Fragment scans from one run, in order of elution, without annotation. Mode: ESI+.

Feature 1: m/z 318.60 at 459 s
	105.0677=721
	119.0842=616
	131.0837=692
	143.0825=712
	145.0979=769
	157.1005=793
	159.0774=635
	169.0978=611
	173.0897=595
	173.0952=610
	195.1120=755
	197.0936=616
	209.1323=664
	211.1102=595
	223.1083=604
	311.1271=623
	311.1618=946
	313.1783=999
	315.1240=616
	315.1340=721
	315.1539=920
	315.1614=937

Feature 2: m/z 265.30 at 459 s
	91.0517=671
	105.0648=815
	105.0691=867
	115.0517=565
	119.0811=738
	119.0842=999
	128.0588=600
	129.0679=632
	131.0820=934
	131.0853=758
	133.0988=697
	142.0750=554
	143.0791=661
	143.0841=915
	145.0978=778
	155.0835=591
	157.0987=931
	169.0977=663
	171.1172=564
	173.0951=552
	183.1153=608
	187.1090=611

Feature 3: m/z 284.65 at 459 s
	105.0662=751
	105.0691=999
	107.0817=584
	107.0846=589
	109.0635=585
	119.0826=919
	121.0608=561
	129.0663=587
	131.0820=625
	131.0869=549
	133.0972=587
	143.0825=837
	145.0995=755
	147.0813=559
	155.0835=565
	157.0987=977
	159.0755=577
	161.0933=663
	169.0995=563
	171.1154=554
	173.0951=781
	207.1111=544

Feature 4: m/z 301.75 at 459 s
	105.0677=619
	107.0831=525
	119.0826=999
	121.0624=706
	131.0820=656
	133.1020=602
	143.0841=772
	145.0978=685
	147.0796=632
	157.0987=678
	157.1022=566
	159.0773=539
	159.0809=584
	159.1127=559
	161.0933=559
	171.1135=643
	173.0951=664
	183.1153=576
	185.0944=547
	195.1158=533
	251.1442=526
	299.1583=531

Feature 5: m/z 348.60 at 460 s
	105.0677=999
	107.0831=864
	109.0635=677
	119.0842=813
	121.0608=824
	133.0972=816
	135.0787=867
	145.0995=767
	157.1004=732
	173.0914=774
	329.1496=820
	329.1598=813
	331.1596=699
	331.1928=749
	333.1552=705
	333.1680=806
	341.1638=698
	343.1581=707
	343.1815=753
	345.1608=765
	345.1739=683
	345.1790=928

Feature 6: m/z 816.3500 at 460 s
	643.2418=957
	643.2490=872
	643.2703=708
	645.2693=730
	647.2785=789
	649.2729=807
	651.2848=722
	657.2670=796
	659.2732=770
	659.2984=725
	661.2102=916
	661.2210=964
	661.2319=936
	661.2427=817
	661.2499=826
	661.2643=778
	663.2766=725
	667.2849=708
	685.3117=999
	687.2608=711
	701.3129=729
	717.3221=768

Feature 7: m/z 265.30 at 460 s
	91.0517=515
	105.0691=918
	117.0706=482
	119.0826=805
	129.0679=620
	131.0836=659
	133.0988=610
	143.0841=827
	145.0978=736
	155.0853=573
	157.0987=773
	159.1145=504
	169.0995=654
	171.1154=706
	173.0914=493
	173.0951=518
	180.0753=615
	180.0810=599
	185.0944=498
	187.1090=556
	194.0955=999
	194.0994=839

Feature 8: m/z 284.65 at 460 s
	105.0662=999
	119.0796=600
	119.0842=863
	121.0639=616
	123.0787=607
	131.0804=827
	131.0869=579
	135.0755=704
	143.0808=731
	143.0858=647
	145.0978=898
	155.0835=670
	157.0934=609
	157.0987=759
	159.1163=670
	161.0950=573
	169.0977=697
	171.1154=596
	173.0951=619
	173.0988=748
	187.1090=677
	199.1088=584

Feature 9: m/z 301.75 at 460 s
	93.0693=726
	105.0677=999
	109.0635=966
	119.0811=777
	119.0842=694
	123.0787=688
	131.0836=779
	135.0771=768
	143.0841=893
	145.0978=818
	157.1004=808
	171.0768=673
	171.1154=662
	173.0951=770
	173.0988=660
	181.0978=721
	183.1134=721
	193.0994=672
	199.1088=672
	213.1240=718
	237.1295=721
	297.1488=831

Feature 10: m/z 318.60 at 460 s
	109.0444=999
	109.0488=329
	119.0826=271
	131.0836=275
	133.1004=257
	135.0787=265
	143.0808=288
	143.0841=258
	145.0978=327
	147.0796=267
	157.0987=266
	159.1163=313
	171.1172=288
	173.0951=317
	211.1081=310
	211.1122=323
	235.1126=264
	262.0976=458
	262.1021=470
	313.1806=290
	315.1563=328
	315.1638=412

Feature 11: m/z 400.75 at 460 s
	164.1419=287
	373.1674=296
	375.1551=330
	375.1768=357
	377.1562=295
	383.1586=276
	385.1644=324
	387.1783=326
	389.1558=335
	389.2084=463
	391.1939=420
	391.2050=387
	392.2219=999
	393.2206=348
	399.1779=270

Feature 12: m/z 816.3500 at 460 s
	641.2780=831
	643.2418=746
	645.2621=698
	645.2906=710
	647.2714=775
	649.2872=836
	651.2848=691
	653.3069=793
	657.2454=813
	657.2958=796
	659.2479=703
	659.2551=730
	661.2246=827
	663.2766=712
	663.2911=702
	663.3055=724
	675.2647=999
	677.2616=787
	687.2903=764
	689.2938=729
	701.2795=710
	707.2737=738

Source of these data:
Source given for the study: Water
Run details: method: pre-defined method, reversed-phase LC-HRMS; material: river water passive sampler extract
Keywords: Network
